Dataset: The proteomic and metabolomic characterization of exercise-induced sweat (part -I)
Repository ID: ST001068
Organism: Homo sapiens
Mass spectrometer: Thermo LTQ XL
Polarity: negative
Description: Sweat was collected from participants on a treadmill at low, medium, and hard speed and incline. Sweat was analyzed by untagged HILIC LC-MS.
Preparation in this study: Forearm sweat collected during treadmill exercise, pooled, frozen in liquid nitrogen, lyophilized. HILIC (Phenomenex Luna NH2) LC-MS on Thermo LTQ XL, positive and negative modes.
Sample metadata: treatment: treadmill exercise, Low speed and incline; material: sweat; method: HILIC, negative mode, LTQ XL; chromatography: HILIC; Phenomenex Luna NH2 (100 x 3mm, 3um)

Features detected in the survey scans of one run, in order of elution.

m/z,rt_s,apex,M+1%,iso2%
137.011,369,1.7e4,-,-
186.824,520,1.7e4,-,-
100.961,525,1.4e4,-,-
120.057,565,1.7e4,-,-
107.025,588,1.7e4,-,-
145.053,591,1.6e4,-,-
128.054,595,1.4e4,-,-
100.961,600,1.5e4,-,-
122.037,618,1.6e4,-,-
125.036,626,1.7e4,-,-
128.054,639,1.5e4,-,-
107.036,655,1.7e4,-,-
135.030,670,1.4e4,-,-
110.036,694,1.7e4,-,-
123.021,703,1.6e4,-,-
104.036,723,1.6e4,-,-
166.015,723,1.7e4,-,-
186.798,729,1.6e4,-,-
174.957,732,1.6e4,-,-
166.016,750,1.7e4,-,-
